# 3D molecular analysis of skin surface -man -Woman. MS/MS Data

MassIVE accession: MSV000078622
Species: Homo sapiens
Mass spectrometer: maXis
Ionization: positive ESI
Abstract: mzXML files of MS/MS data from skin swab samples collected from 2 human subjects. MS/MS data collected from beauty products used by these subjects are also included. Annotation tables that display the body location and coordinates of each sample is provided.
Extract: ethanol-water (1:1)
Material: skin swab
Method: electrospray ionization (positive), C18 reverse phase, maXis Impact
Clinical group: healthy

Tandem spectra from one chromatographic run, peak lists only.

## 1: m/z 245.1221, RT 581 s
| m/z | rel. int. |
|---|---|
| 98.8651 | 72 |
| 107.9675 | 100 |
| 130.9667 | 35 |
| 158.9652 | 56 |
| 160.1416 | 81 |
| 175.9629 | 56 |
| 195.1477 | 70 |
| 202.9895 | 48 |
| 220.0950 | 51 |
| 228.1626 | 56 |
| 230.0392 | 68 |
| 243.0459 | 41 |
| 243.0862 | 44 |

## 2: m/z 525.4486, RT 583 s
| m/z | rel. int. |
|---|---|
| 120.0017 | 59 |
| 156.8547 | 56 |
| 162.8909 | 68 |
| 298.3437 | 79 |
| 300.9790 | 65 |
| 322.9368 | 83 |
| 388.4471 | 100 |
| 388.8747 | 60 |
| 420.7524 | 83 |
| 434.4057 | 83 |
| 435.4599 | 71 |
| 451.3708 | 70 |
| 458.9366 | 60 |
| 460.7887 | 59 |
| 476.7215 | 68 |
| 485.2627 | 62 |
| 490.8242 | 64 |
| 523.6030 | 59 |

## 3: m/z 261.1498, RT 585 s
| m/z | rel. int. |
|---|---|
| 131.0969 | 40 |
| 138.9935 | 31 |
| 152.1945 | 28 |
| 210.0853 | 39 |
| 220.1723 | 24 |
| 259.0815 | 100 |

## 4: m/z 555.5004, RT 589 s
| m/z | rel. int. |
|---|---|
| 165.0391 | 41 |
| 199.0903 | 36 |
| 216.9300 | 43 |
| 226.9501 | 44 |
| 270.9808 | 53 |
| 284.9544 | 38 |
| 313.1949 | 42 |
| 353.6759 | 55 |
| 362.9274 | 37 |
| 375.2724 | 47 |
| 479.1364 | 52 |
| 484.9825 | 42 |
| 551.8032 | 56 |
| 552.3546 | 45 |
| 552.5139 | 45 |
| 552.6237 | 44 |
| 553.2419 | 100 |
| 553.3463 | 41 |

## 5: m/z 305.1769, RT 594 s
| m/z | rel. int. |
|---|---|
| 91.9294 | 41 |
| 133.1003 | 51 |
| 191.7766 | 29 |
| 199.1914 | 32 |
| 263.2366 | 49 |
| 266.0369 | 47 |
| 282.8987 | 13 |
| 291.2811 | 47 |
| 303.1005 | 100 |
| 303.1443 | 59 |

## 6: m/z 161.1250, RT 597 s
| m/z | rel. int. |
|---|---|
| 86.1078 | 50 |
| 115.9875 | 62 |
| 116.1075 | 42 |
| 121.0866 | 53 |
| 126.9735 | 40 |
| 133.0749 | 42 |
| 140.0581 | 39 |
| 144.0833 | 39 |
| 146.0930 | 100 |
| 147.1064 | 44 |
| 147.8967 | 15 |
| 159.0907 | 35 |

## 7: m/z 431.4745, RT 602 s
| m/z | rel. int. |
|---|---|
| 158.9622 | 40 |
| 159.1258 | 15 |
| 226.8419 | 12 |
| 226.9511 | 100 |
| 227.9568 | 13 |
| 228.9538 | 12 |
| 294.9401 | 20 |
| 320.8692 | 14 |
| 336.7129 | 10 |
| 407.3488 | 12 |
| 429.2237 | 13 |
| 429.3350 | 16 |

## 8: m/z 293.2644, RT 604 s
| m/z | rel. int. |
|---|---|
| 121.9647 | 7 |
| 140.1026 | 15 |
| 142.1190 | 34 |
| 143.9540 | 12 |
| 158.9625 | 31 |
| 159.1280 | 7 |
| 159.9223 | 11 |
| 160.1315 | 100 |
| 160.7993 | 12 |
| 161.1351 | 16 |
| 194.1146 | 16 |
| 205.8772 | 9 |
| 226.9477 | 14 |
| 258.2070 | 10 |
| 273.2169 | 11 |
| 276.8719 | 11 |
| 291.2190 | 15 |

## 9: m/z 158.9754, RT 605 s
| m/z | rel. int. |
|---|---|
| 77.5894 | 98 |
| 90.4848 | 19 |
| 92.3838 | 89 |
| 93.3734 | 92 |
| 124.7163 | 67 |
| 140.6802 | 100 |
| 145.0832 | 79 |
| 146.0810 | 87 |
| 147.0843 | 42 |

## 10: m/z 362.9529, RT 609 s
| m/z | rel. int. |
|---|---|
| 112.9599 | 29 |
| 158.9705 | 60 |
| 159.9789 | 25 |
| 176.1240 | 16 |
| 226.9595 | 100 |
| 228.9654 | 20 |
| 243.0022 | 24 |
| 251.2391 | 9 |
| 321.2164 | 10 |
| 360.3556 | 17 |
| 361.0775 | 19 |
| 361.1273 | 16 |
| 361.1617 | 33 |
| 361.1985 | 15 |
| 361.3763 | 20 |
